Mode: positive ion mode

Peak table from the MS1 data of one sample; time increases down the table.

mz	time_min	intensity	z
528.340	6.74	1.1e4	1
490.261	6.74	1.1e4	-
477.285	6.74	7.9e3	2
506.358	6.74	4.5e4	1
474.294	6.74	2.3e4	1
494.358	6.74	2.2e4	1
246.138	6.74	5.6e3	-
634.450	6.75	6.8e3	1
516.345	6.75	5.7e3	-
604.404	6.76	6.3e3	1
590.425	6.77	7.7e3	1
495.327	6.77	6.5e3	-
605.545	6.77	5.5e3	-
546.399	6.78	7.5e3	1
677.337	6.79	5.2e3	1
536.370	6.79	7.4e4	1
558.350	6.79	1.5e4	-
467.221	6.79	6.2e3	1
512.311	6.80	3.2e4	1
534.391	6.80	2.5e4	1
485.234	6.80	2.3e4	-
264.644	6.80	2.1e4	2
490.556	6.80	1.6e4	-
394.270	6.80	1.4e4	1
528.277	6.80	1.4e4	1
287.662	6.80	1.2e4	-
560.381	6.80	5.5e3	1
532.382	6.81	4.8e4	1
342.373	6.81	7.0e3	-
142.977	6.82	1.6e4	-
143.996	6.82	9.2e3	-
184.002	6.83	6.9e3	-
217.104	6.83	5.9e3	-
463.301	6.83	5.1e3	-
313.273	6.83	7.0e3	-
419.277	6.83	6.4e3	1
110.008	6.84	1.1e4	-
255.945	6.84	6.2e3	-
375.250	6.84	6.1e3	1
360.363	6.85	1.4e4	1
474.293	6.85	3.5e4	1
245.635	6.85	2.7e4	2
452.530	6.85	2.1e4	-
447.217	6.85	1.2e4	1
574.387	6.86	1.2e4	1
430.387	6.86	1.2e4	1
516.353	6.86	5.3e3	-
496.372	6.86	1.5e4	1
324.290	6.86	5.6e3	-
494.359	6.87	1.3e4	1
450.357	6.87	7.1e3	1
520.272	6.88	1.8e4	1
279.092	6.88	1.1e4	-
504.306	6.88	4.5e4	1
260.641	6.88	3.6e4	2
477.228	6.88	1.4e4	-
482.551	6.88	8.4e3	-
229.142	6.88	5.2e3	-
524.605	6.90	4.4e4	1
608.324	6.90	2.4e4	1
184.073	6.90	1.7e4	-
562.327	6.90	1.4e4	1
323.639	6.90	1.0e4	2
290.669	6.90	8.8e3	2
631.328	6.90	8.7e3	1
506.360	6.90	8.4e3	-
240.099	6.90	8.3e3	-
282.673	6.90	7.7e3	-
524.785	6.90	6.6e3	-
546.593	6.90	5.7e3	-
104.107	6.91	5.9e4	1
487.281	6.91	7.1e3	-
625.311	6.91	6.7e3	-
364.251	6.91	6.0e3	-
543.342	6.91	5.5e3	2
454.388	6.91	4.0e4	1
625.391	6.93	6.0e3	-
312.362	6.94	9.7e3	-
627.533	6.94	6.1e3	-
99.513	6.95	8.6e3	-
167.013	6.95	7.9e3	-
431.255	6.95	5.3e3	1
361.233	6.95	1.4e4	-
279.096	6.95	1.0e4	-
184.986	6.95	7.4e3	-
371.265	6.96	1.3e4	2
400.378	6.96	1.0e4	1
478.330	6.96	4.5e4	1
185.115	6.96	5.7e3	-
309.204	6.97	1.0e4	1
225.911	6.97	9.6e3	1
115.963	6.97	8.2e3	-
522.387	6.97	6.0e3	-
399.769	6.97	1.1e4	1
282.635	6.97	5.3e3	-
158.027	6.98	2.4e4	-
526.313	6.98	1.7e4	1
343.287	6.98	6.4e3	-
184.003	6.98	5.7e3	-
124.088	6.98	5.3e4	-
